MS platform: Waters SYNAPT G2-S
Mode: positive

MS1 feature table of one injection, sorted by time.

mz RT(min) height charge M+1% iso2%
413.3041 7.64 5.0e3 1 33 -
441.3335 7.64 3.3e3 - - -
271.1881 7.64 3.1e3 - - -
526.3170 7.64 2.2e3 - - -
291.1570 7.64 2.1e3 - - -
263.1289 7.70 3.4e4 1 19 -
497.3220 7.70 4.8e3 1 32 -
415.3208 7.70 4.4e3 - - -
173.0793 7.70 2.8e3 - - -
303.1554 7.77 3.3e3 - - -
595.2832 7.77 3.0e3 1 22 -
389.1925 7.85 8.0e3 - - -
115.9647 7.85 5.6e3 - - -
335.2189 7.85 4.8e3 - - -
133.0644 7.85 3.4e3 - - -
315.1935 7.85 3.1e3 - - -
319.2254 7.85 2.5e3 - - -
555.2909 7.85 2.5e3 - - -
445.2939 7.91 7.3e4 - - -
483.3088 7.91 1.0e4 - - -
447.3060 7.91 9.5e3 - - -
411.2880 7.91 7.0e3 - - -
429.2993 7.91 5.4e3 - - -
469.2919 7.91 3.5e3 - - -
423.3248 7.91 3.0e3 - - -
473.3241 7.99 8.1e3 - - -
469.3309 7.99 3.4e3 - - -
387.1777 7.99 2.3e3 - - -
813.5253 7.99 2.1e3 1 38 -
139.9884 8.05 1.2e4 - - -
405.1881 8.05 4.8e3 - - -
359.2181 8.05 4.2e3 - - -
361.1640 8.05 4.1e3 - - -
592.2634 8.05 2.6e3 - - -
117.9601 8.05 2.5e3 - - -
536.3318 8.05 2.3e3 - - -
437.1927 8.13 4.3e4 1 23 -
570.2809 8.13 1.2e4 1 33 9
492.3070 8.13 6.7e3 - - -
100.9574 8.13 6.5e3 - - -
415.2110 8.13 5.6e3 - - -
279.1234 8.13 5.3e3 - - -
165.0489 8.13 4.2e3 - - -
345.1671 8.19 1.6e5 - - -
359.2572 8.19 1.1e5 - - -
792.5436 8.19 6.1e3 - - -
335.2578 8.19 5.7e3 - - -
343.2243 8.19 3.8e3 - - -
337.2352 8.19 3.3e3 - - -
285.2204 8.19 2.6e3 - - -
267.2107 8.19 2.6e3 - - -
542.3223 8.25 7.1e4 - - -
361.2344 8.25 1.9e4 - - -
540.3045 8.25 5.2e3 - - -
303.2318 8.25 5.0e3 - - -
546.2810 8.25 4.4e3 - - -
565.3092 8.25 4.3e3 - - -
441.3353 8.25 4.1e3 - - -
581.3058 8.25 2.3e3 - - -
516.3049 8.34 7.0e4 - - -
643.2837 8.34 1.3e4 1 37 -
385.2339 8.34 6.5e3 - - -
623.3147 8.34 4.8e3 1 30 -
141.9838 8.34 4.7e3 - - -
621.3003 8.34 4.5e3 - - -
583.3221 8.34 3.6e3 - - -
457.3287 8.34 3.5e3 - - -
603.2915 8.34 2.8e3 1 37 -
401.1929 8.34 2.7e3 - - -
341.3047 8.34 2.6e3 - - -
373.1973 8.34 2.4e3 - - -
359.2397 8.40 1.6e4 - - -
413.3047 8.40 5.2e3 - - -
397.3092 8.40 3.2e3 - - -
385.2731 8.48 1.3e6 1 24 -
457.2316 8.48 6.4e3 - - -
128.0626 8.48 4.1e3 - - -
115.0549 8.48 3.2e3 - - -
131.0861 8.48 3.0e3 - - -
544.3390 8.55 3.9e6 1 29 -
184.0739 8.55 1.0e6 1 5 -
542.3209 8.55 8.5e5 1 25 -
566.3208 8.55 4.0e5 1 27 -
502.2923 8.55 3.6e5 - - -
361.2736 8.55 3.4e5 1 22 -
337.2736 8.55 5.8e4 1 23 -
125.0004 8.55 2.5e4 - - -
547.2874 8.55 1.4e4 - - -
240.0994 8.55 1.4e4 - - -
104.1076 8.55 1.3e4 - - -
269.2264 8.55 8.0e3 - - -
203.1797 8.55 6.0e3 - - -
497.1590 8.55 3.4e3 - - -
481.2329 8.55 3.3e3 - - -
577.3917 8.69 2.3e5 - - -
572.4361 8.69 4.7e4 - - -
593.3656 8.69 3.2e4 - - -
124.9651 8.69 4.2e3 - - -
808.4833 8.69 2.8e3 - - -
401.2873 8.75 6.0e5 1 19 -
445.3134 8.75 5.3e5 1 21 -
357.2612 8.75 4.8e5 1 17 -
489.3395 8.75 4.2e5 1 24 -
533.3654 8.75 2.9e5 - - -
313.2352 8.75 2.4e5 1 15 -
508.3393 8.75 8.8e4 - - -
484.3840 8.75 6.4e4 - - -
505.3127 8.75 6.0e4 1 24 -
528.4100 8.75 5.5e4 - - -
504.3057 8.75 5.3e4 - - -
549.3394 8.75 4.3e4 - - -
379.3052 8.75 4.0e4 - - -
467.3575 8.75 3.6e4 - - -
461.2867 8.75 3.4e4 1 24 -
269.2091 8.75 3.4e4 - - -
335.2791 8.75 3.3e4 - - -
440.3580 8.75 2.8e4 - - -
424.3626 8.75 2.4e4 - - -
708.4068 8.75 2.1e4 1 41 -
417.2608 8.75 2.0e4 - - -
195.1230 8.75 7.6e3 - - -
666.3593 8.75 7.4e3 - - -
762.4157 8.75 7.0e3 - - -
303.2320 8.84 1.0e5 - - -
343.2243 8.84 1.8e4 - - -
724.4015 8.84 1.3e4 - - -
780.4278 8.84 9.5e3 1 46 -
690.3946 8.84 8.0e3 - - -
722.4228 8.84 7.3e3 - - -
671.3969 8.84 2.6e3 - - -
496.3393 8.90 2.6e6 1 25 -
518.3212 8.90 3.5e5 1 24 -
436.2820 8.90 1.5e5 - - -
313.2739 8.90 1.1e5 - - -
478.3288 8.90 6.9e4 1 24 -
534.2949 8.90 4.3e4 - - -
459.2483 8.90 4.1e4 - - -
365.1358 8.90 3.4e4 - - -
282.2793 8.90 1.3e4 - - -
766.4467 8.90 5.7e3 - - -
536.2959 8.90 5.6e3 - - -
363.2882 8.90 5.0e3 - - -
738.4187 8.90 3.8e3 - - -
778.4133 8.90 2.5e3 - - -
530.3234 8.99 3.1e4 - - -
104.1077 8.99 2.1e4 - - -
610.3329 8.99 8.4e3 - - -
764.4341 8.99 4.5e3 - - -
706.3922 8.99 4.4e3 - - -
680.4126 8.99 4.3e3 - - -
821.4588 8.99 2.2e3 - - -
836.4536 8.99 2.0e3 - - -
522.3551 9.05 2.6e6 1 27 4
480.3082 9.05 7.0e5 - - -
544.3369 9.05 3.0e5 1 25 -
636.3861 9.05 2.0e5 1 32 8
339.2894 9.05 9.8e4 - - -
504.3439 9.05 5.4e4 - - -
658.3673 9.05 3.4e4 - - -
594.3393 9.05 3.0e4 - - -
610.3701 9.05 1.9e4 - - -
652.3812 9.05 1.3e4 - - -
301.2162 9.05 1.0e4 - - -
632.3538 9.05 6.4e3 - - -
413.8017 9.05 3.9e3 - - -
706.4265 9.05 3.2e3 - - -
746.4230 9.05 2.9e3 - - -
285.2215 9.13 2.3e4 - - -
666.3961 9.13 1.5e4 - - -
618.3745 9.13 1.5e4 - - -
622.3702 9.13 8.8e3 1 32 -
650.4020 9.13 5.4e3 - - -
672.3838 9.13 5.3e3 - - -
688.3767 9.13 4.7e3 - - -
748.4362 9.13 4.4e3 - - -
678.3957 9.13 4.1e3 - - -
580.3244 9.13 3.7e3 - - -
580.3598 9.20 6.7e5 1 28 -
764.5210 9.20 4.0e5 1 44 12
676.4168 9.20 1.7e5 - - -
602.3416 9.20 1.5e5 - - -
538.3128 9.20 1.5e5 1 26 -
623.5021 9.20 6.2e4 1 46 12
397.2945 9.20 4.9e4 - - -
634.3692 9.20 1.8e4 - - -
662.4005 9.20 1.5e4 - - -
689.5575 9.20 1.1e4 1 39 -
692.4104 9.20 9.8e3 - - -
812.5175 9.20 9.5e3 - - -
815.6973 9.20 9.3e3 - - -
704.4108 9.20 9.2e3 - - -
445.2880 9.20 7.8e3 - - -
782.5217 9.20 6.6e3 1 42 -
714.5055 9.20 4.9e3 1 56 -
814.6846 9.20 4.8e3 - - -
732.4410 9.20 4.1e3 - - -
684.3853 9.20 4.0e3 - - -
816.5494 9.20 2.8e3 - - -
778.5351 9.20 2.7e3 - - -
806.4790 9.20 2.2e3 - - -
510.3547 9.26 6.1e5 - - -
594.3754 9.26 2.7e5 - - -
606.3754 9.26 9.6e4 1 30 23
616.3572 9.26 6.4e4 - - -
648.3850 9.26 3.3e4 - - -
552.3281 9.26 3.1e4 - - -
564.3284 9.26 2.4e4 - - -
718.4273 9.26 1.9e4 - - -
639.4056 9.26 1.1e4 - - -
429.3183 9.26 1.1e4 - - -
744.5518 9.26 6.3e3 1 48 -
566.3426 9.26 6.1e3 - - -
674.4013 9.26 5.2e3 - - -
762.4530 9.26 4.2e3 1 33 -
787.6664 9.26 4.0e3 1 58 -
788.4663 9.26 3.1e3 - - -
716.5200 9.26 2.7e3 - - -
782.5676 9.34 1.6e6 1 46 -
804.5496 9.34 3.3e5 1 44 -
790.5363 9.34 8.7e4 1 48 17
620.3909 9.34 7.7e4 1 32 -
820.5232 9.34 5.0e4 1 50 -
624.3856 9.34 2.5e4 - - -
508.3324 9.34 2.2e4 - - -
632.3911 9.34 1.8e4 - - -
649.5177 9.34 1.4e4 1 48 -
842.5650 9.34 1.3e4 1 47 -
745.4755 9.34 1.1e4 1 49 -
768.5499 9.34 9.9e3 1 42 -
770.5661 9.34 8.4e3 1 40 -
688.4159 9.34 7.9e3 - - -
828.5488 9.34 7.8e3 1 61 -
654.3737 9.34 7.7e3 - - -
646.3672 9.34 7.4e3 - - -
736.4372 9.34 5.8e3 - - -
761.4498 9.34 3.1e3 - - -
621.4844 9.34 2.8e3 - - -
808.5828 9.41 3.8e5 1 46 12
820.5833 9.41 5.8e4 1 50 17
830.5649 9.41 5.8e4 1 49 25
786.5028 9.41 3.1e4 1 48 23
834.5986 9.41 2.8e4 1 50 16
687.4944 9.41 2.5e4 1 52 11
792.5876 9.41 1.9e4 1 55 15
846.5382 9.41 1.6e4 1 43 43
665.5126 9.41 1.4e4 1 44 -
744.4417 9.41 1.3e4 - - -
703.4678 9.41 1.3e4 1 49 -
818.6037 9.41 1.2e4 1 58 -
813.6827 9.41 9.1e3 1 65 -
337.2732 9.41 6.8e3 - - -
798.5343 9.41 6.3e3 - - -
644.3874 9.41 5.7e3 - - -
802.4740 9.41 5.7e3 1 57 -
813.5207 9.41 5.0e3 1 43 -
814.5687 9.41 4.3e3 1 48 -
816.7008 9.41 4.1e3 - - -
682.5401 9.41 4.0e3 - - -
695.4594 9.41 3.3e3 - - -
844.5271 9.41 2.9e3 1 70 -
844.5027 9.41 2.0e3 - - -
732.5524 9.49 4.7e5 1 41 10
806.5648 9.49 1.9e5 1 43 -
754.5341 9.49 8.4e4 1 38 17
646.4066 9.49 3.4e4 - - -
770.5078 9.49 1.6e4 1 47 22
706.5366 9.49 1.3e4 1 42 -
303.2317 9.49 8.5e3 - - -
716.4481 9.49 7.3e3 - - -
297.2402 9.49 6.8e3 - - -
758.4571 9.49 4.8e3 - - -
840.5804 9.49 4.5e3 - - -
341.2659 9.49 4.3e3 - - -
795.5410 9.49 4.3e3 - - -
702.4324 9.49 3.8e3 - - -
839.5668 9.49 3.6e3 - - -
746.5636 9.49 3.4e3 - - -
752.5200 9.49 3.4e3 - - -
784.4797 9.49 2.9e3 - - -
844.4940 9.49 2.7e3 - - -
764.4753 9.49 2.0e3 - - -
524.3709 9.55 6.5e6 1 36 6
546.3521 9.55 6.4e5 1 26 -
506.3598 9.55 1.7e5 - - -
482.3236 9.55 9.0e4 1 27 -
104.1077 9.55 5.2e4 - - -
464.3129 9.55 2.7e4 1 24 -
341.3050 9.55 2.0e4 - - -
660.4202 9.55 6.1e3 1 41 -
826.5912 9.55 3.3e3 - - -
800.5776 9.55 3.2e3 - - -
784.5825 9.64 1.1e6 1 45 12
664.4170 9.64 1.8e4 - - -
679.4368 9.64 1.3e4 1 28 -
672.4219 9.64 1.3e4 - - -
619.4371 9.64 9.4e3 1 37 -
575.4120 9.64 9.1e3 1 30 -
796.5829 9.64 8.0e3 1 54 19
663.4638 9.64 7.8e3 1 35 -
635.4113 9.64 6.8e3 - - -
707.4899 9.64 5.3e3 - - -
751.5141 9.64 4.3e3 - - -
794.0593 9.64 3.3e3 - - -
760.0420 9.64 3.3e3 1 59 -
760.1674 9.64 3.1e3 1 30 -
570.4572 9.64 3.1e3 - - -
614.4829 9.64 3.0e3 - - -
759.9038 9.64 2.7e3 3 124 -
759.1262 9.64 2.6e3 3 161 -
759.3379 9.64 2.6e3 2 68 -
758.5679 9.70 6.1e6 1 48 12
780.5499 9.70 1.5e6 1 44 -
796.5237 9.70 3.9e5 1 42 16
822.5363 9.70 3.9e4 1 44 25
721.4763 9.70 3.4e4 1 47 15
608.3911 9.70 3.2e4 1 36 -
630.3731 9.70 1.2e4 - - -
443.3337 9.70 1.1e4 1 26 -
737.4504 9.70 1.0e4 1 40 17
487.3599 9.70 9.1e3 1 36 -
686.4377 9.70 8.0e3 - - -
759.6182 9.70 7.3e3 - - -
759.7653 9.70 7.0e3 1 29 -
531.3859 9.70 6.9e3 1 29 -
399.3082 9.70 5.9e3 - - -
759.6432 9.70 5.7e3 1 36 -
698.4365 9.70 5.0e3 - - -
760.0028 9.70 4.8e3 - - -
759.9568 9.70 4.7e3 1 42 -
758.9491 9.70 4.3e3 2 98 -
758.9072 9.70 4.2e3 2 69 -
597.4844 9.70 4.0e3 1 61 -
747.4921 9.70 4.0e3 1 49 -
355.2816 9.70 3.7e3 - - -
575.5025 9.70 3.4e3 1 32 -
759.8851 9.70 3.2e3 3 101 -
503.3340 9.70 3.1e3 - - -
728.5197 9.70 3.0e3 1 52 -
760.0887 9.70 2.7e3 1 49 -
760.0216 9.70 2.6e3 3 92 -
759.2933 9.70 2.5e3 2 121 -
759.4366 9.70 2.3e3 3 157 -
760.0626 9.70 2.2e3 - - -
759.8190 9.70 2.2e3 3 75 -
759.1121 9.70 2.2e3 3 191 -
758.3660 9.70 2.2e3 - - -
723.4924 9.70 2.2e3 - - -
759.1977 9.70 2.1e3 - - -
758.9900 9.70 2.1e3 2 117 -
760.9162 9.70 2.1e3 - - -
759.0200 9.70 2.0e3 - - -
622.4061 9.76 2.1e4 - - -
566.3447 9.76 8.6e3 1 28 -
758.6140 9.76 7.9e3 - - -
311.2565 9.76 5.5e3 - - -
758.4957 9.76 3.2e3 2 47 -
748.5238 9.76 3.1e3 1 64 -
759.9429 9.76 2.3e3 3 93 -
759.1667 9.76 2.2e3 - - -
758.4441 9.76 2.1e3 - - -
782.0572 9.76 2.0e3 - - -
369.3514 9.84 8.9e4 1 27 -
580.3595 9.84 8.1e3 - - -
175.1490 9.84 2.8e3 - - -
703.5731 9.90 4.4e4 1 41 10
538.3859 9.90 9.8e3 - - -
725.5552 9.90 8.6e3 1 47 -
712.4520 9.90 3.1e3 - - -
760.0755 9.90 2.5e3 - - -
760.3304 9.90 2.5e3 - - -
264.2687 9.98 2.4e3 - - -
770.0588 9.98 2.1e3 - - -
766.5352 10.04 5.0e4 1 44 14
625.5173 10.04 8.2e3 1 45 12
343.2846 10.04 2.3e3 2 43 -
740.5203 10.12 5.9e4 1 44 12
599.5016 10.12 1.0e4 1 42 12
762.5023 10.12 7.7e3 - - -
781.0498 10.18 5.8e3 - - -
806.5643 10.32 1.2e5 1 46 -
822.5387 10.32 3.0e4 1 51 17
832.5788 10.32 2.3e4 1 48 -
818.5641 10.32 1.3e4 1 44 10
828.5360 10.32 1.3e4 1 45 14
848.5529 10.32 7.9e3 - - -
755.5361 10.32 4.3e3 1 39 -
845.5231 10.32 3.8e3 1 25 -
809.5750 10.32 3.7e3 - - -
747.4911 10.32 3.7e3 - - -
844.5125 10.32 3.4e3 - - -
552.4006 10.32 3.2e3 1 28 -
817.5880 10.32 2.8e3 - - -
789.5152 10.32 2.4e3 - - -
820.5143 10.32 2.4e3 - - -
844.5790 10.32 2.1e3 - - -
810.5978 10.38 2.3e4 1 48 15
796.5822 10.38 1.3e4 1 52 14
794.6005 10.38 6.4e3 1 56 -
826.5227 10.38 2.4e3 - - -
822.5985 10.38 2.0e3 1 57 -
